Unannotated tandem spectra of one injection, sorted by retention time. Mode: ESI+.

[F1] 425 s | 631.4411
VS above 50% of base peak: 631.4401 | M 4-15%: 628.4096, 628.9085, 629.4197 | W below 4%: 237.0848, 307.1748, 317.1678, 363.2249, 375.1913, 475.3370, 535.3551, 563.3723, 597.4097, 629.9174

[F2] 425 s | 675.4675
VS above 50% of base peak: 675.4645 | M 4-15%: 301.2123, 330.6703, 347.2260, 348.2611, 359.2215, 375.1733, 503.3501, 617.4636, 659.4403, 672.4283, 672.9341, 673.4296, 673.4669

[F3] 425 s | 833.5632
VS above 50% of base peak: 833.5605 | M 4-15%: 253.1090, 261.1479, 283.0272, 287.1514, 829.5369, 831.5428, 831.5848 | W below 4%: 184.0773, 220.1838, 381.2098, 403.2456, 507.3893, 551.2943

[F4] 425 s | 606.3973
VS above 50% of base peak: 606.3958 | S 15-50%: 603.4243 | M 4-15%: 283.2639, 333.2054, 459.3505, 604.4191 | W below 4%: 54.0829, 219.1729, 249.0977, 253.1976, 365.1335, 406.2661, 551.3536, 604.5157

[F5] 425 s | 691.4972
VS above 50% of base peak: 691.4969 | S 15-50%: 689.4658 | M 4-15%: 123.0820, 133.1064, 233.0799, 347.2523, 365.1326, 366.1544, 381.2098, 551.4003, 607.4198, 629.4165, 688.4387, 688.4932

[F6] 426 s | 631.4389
VS above 50% of base peak: 631.4374 | M 4-15%: 628.4030, 628.9084, 629.4061, 629.4186 | W below 4%: 167.0615, 209.1161, 239.1366, 317.1692, 389.2544, 447.6781, 503.3302, 518.3345, 563.3768

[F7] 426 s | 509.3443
VS above 50% of base peak: 509.3461 | S 15-50%: 195.0668, 197.0795, 507.3249 | M 4-15%: 112.0560, 133.0944, 137.1323, 149.0249, 198.0814, 203.1465, 397.2728, 437.7414, 506.3652, 507.3570

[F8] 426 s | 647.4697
VS above 50% of base peak: 647.4669 | M 4-15%: 219.1396, 273.1547, 291.1559, 331.1872, 333.1704, 629.4135, 645.3376, 645.4293 | W below 4%: 153.0990, 279.2253, 345.1943, 352.2875, 505.3249

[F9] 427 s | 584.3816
VS above 50% of base peak: 584.3808 | M 4-15%: 283.2643, 355.2538, 581.3870, 581.4077 | W below 4%: 108.1026, 261.1096, 261.1456, 315.1524, 317.1754, 513.3588, 581.4205, 582.3345, 582.4024

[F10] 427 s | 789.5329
VS above 50% of base peak: 789.5303 | M 4-15%: 184.0746, 339.1782, 465.3090, 465.3372, 785.5594, 786.0410, 786.5460, 787.0565, 787.5184, 787.5375 | W below 4%: 171.1148, 419.2646, 467.2841

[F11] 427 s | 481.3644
VS above 50% of base peak: 481.3607 | S 15-50%: 105.0704, 115.0372, 153.0916, 397.2949, 399.2891, 427.3421, 479.3401 | M 4-15%: 107.1021, 135.1170, 169.0929, 282.2806, 292.1441, 479.2754

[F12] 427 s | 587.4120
VS above 50% of base peak: 587.4120 | M 4-15%: 584.3774, 584.8812, 585.3851 | W below 4%: 121.0972, 135.0884, 251.2440, 261.1705, 319.1504, 331.1689, 355.2556, 415.2431, 529.3268, 585.8872

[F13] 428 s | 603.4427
VS above 50% of base peak: 603.4407 | M 4-15%: 535.3415, 601.4020, 601.4200 | W below 4%: 107.0825, 120.0951, 159.1223, 274.1390, 325.1575, 366.2320, 375.2178, 485.3104, 487.3099, 600.4235

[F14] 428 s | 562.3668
VS above 50% of base peak: 562.3672 | S 15-50%: 559.4145, 560.4136 | M 4-15%: 560.3466 | W below 4%: 207.1331, 209.1476, 223.0957, 234.1261, 235.1312, 261.1480, 283.2587, 339.2502, 446.3267, 505.3466

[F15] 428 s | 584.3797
VS above 50% of base peak: 584.3824 | M 4-15%: 128.1605, 261.1473, 287.1624, 317.1736, 325.1201, 360.2215, 581.3246, 581.3674, 581.4147, 582.3312, 582.3916, 582.4025, 582.4488

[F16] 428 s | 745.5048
VS above 50% of base peak: 745.5038 | M 4-15%: 447.2774, 743.4973 | W below 4%: 171.1339, 184.1042, 197.0902, 362.2586, 383.2880, 419.2406, 463.2444, 489.2899, 556.6680, 738.1407, 742.5042

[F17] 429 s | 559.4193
VS above 50% of base peak: 559.4175 | W below 4%: 99.0071, 133.0258, 139.0745, 157.0813, 233.0803, 233.1172, 255.1404, 261.1477, 301.2059, 302.2104, 335.2197, 457.3360, 557.3907

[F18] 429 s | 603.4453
VS above 50% of base peak: 603.4382 | S 15-50%: 542.3313, 601.3928 | M 4-15%: 145.1079, 149.0918, 159.1177, 228.1371, 246.1493, 248.1222, 292.1561, 333.1710, 348.1998, 365.2541, 445.2821

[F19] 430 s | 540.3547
VS above 50% of base peak: 540.3560 | M 4-15%: 122.0229, 135.1119, 139.0745, 147.1161, 158.1072, 177.1247, 275.1035, 361.2162, 465.3123, 479.3428, 504.3517, 537.3668, 538.3823

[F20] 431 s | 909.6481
VS above 50% of base peak: 909.6479 | M 4-15%: 907.5929 | W below 4%: 137.0578, 162.1024, 233.0748, 249.1425, 311.1646, 481.3407, 489.3539, 505.3630, 905.5551, 905.6239, 906.5961, 907.5255

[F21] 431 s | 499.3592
VS above 50% of base peak: 497.3593, 499.3616 | S 15-50%: 381.2773 | M 4-15%: 107.0836, 151.0686, 167.1078, 282.2840, 382.2775, 423.2849, 439.3108, 440.3233, 457.3210, 466.3408, 496.3254

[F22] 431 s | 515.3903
VS above 50% of base peak: 515.3903 | M 4-15%: 257.2469, 513.3654 | W below 4%: 95.0853, 145.1043, 191.1077, 202.1293, 248.1347, 258.2483, 339.2931, 389.2639, 414.7129, 455.3148, 457.3127

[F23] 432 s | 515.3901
VS above 50% of base peak: 515.3882 | M 4-15%: 175.1484, 195.0975, 202.1160, 397.2634, 513.3638 | W below 4%: 99.0444, 109.0681, 173.1415, 192.1055, 230.1903, 257.2529, 340.2965, 404.2105

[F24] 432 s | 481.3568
VS above 50% of base peak: 481.3598 | S 15-50%: 397.3129, 479.3419 | M 4-15%: 109.1137, 113.0305, 118.0726, 135.1138, 158.9756, 165.0881, 191.1076, 293.2086, 326.2672, 441.2552, 478.3669

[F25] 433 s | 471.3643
VS above 50% of base peak: 471.3657 | M 4-15%: 469.3514 | W below 4%: 106.0736, 109.0640, 130.1673, 141.0817, 145.0943, 149.0516, 161.1266, 164.1112, 173.1298, 223.1419, 231.1237, 469.4055

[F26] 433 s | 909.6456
VS above 50% of base peak: 909.6441 | M 4-15%: 907.5811 | W below 4%: 143.0822, 261.1654, 392.2038, 441.2216, 455.3215, 457.3349, 483.3587, 495.4515, 521.3532, 861.5652, 871.1759, 905.5652

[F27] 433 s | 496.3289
VS above 50% of base peak: 496.3291 | S 15-50%: 494.3493 | M 4-15%: 225.1089, 277.1685, 313.2749, 371.2534, 393.7806, 397.2598, 409.3041, 463.3249, 477.3323, 479.3526, 493.3330, 493.3423

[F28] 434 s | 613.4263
VS above 50% of base peak: 317.1733, 613.4222 | S 15-50%: 318.1794 | M 4-15%: 131.0149, 133.0977, 147.1206, 161.1049, 289.2859, 319.2157, 321.2401, 361.2040, 425.3482, 545.3448, 611.4208

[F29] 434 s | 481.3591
VS above 50% of base peak: 481.3592 | S 15-50%: 479.3480 | M 4-15%: 95.0854, 121.0624, 147.0820, 152.0747, 165.0499, 167.0100, 210.1438, 223.0988, 393.7803, 395.2897, 425.3040, 443.8031

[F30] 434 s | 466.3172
VS above 50% of base peak: 466.3181 | S 15-50%: 463.3416, 464.3382 | M 4-15%: 107.0844, 119.1100, 147.1133, 149.1001, 151.0612, 151.1088, 203.1833, 313.2691, 407.3159, 407.3448, 423.3011

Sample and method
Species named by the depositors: Homo sapiens
Mass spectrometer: maXis
Preparation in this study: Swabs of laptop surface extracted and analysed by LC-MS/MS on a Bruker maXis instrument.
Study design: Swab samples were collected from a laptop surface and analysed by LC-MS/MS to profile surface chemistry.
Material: laptop surface swab
Setting: laptop surface
Data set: laptop v3
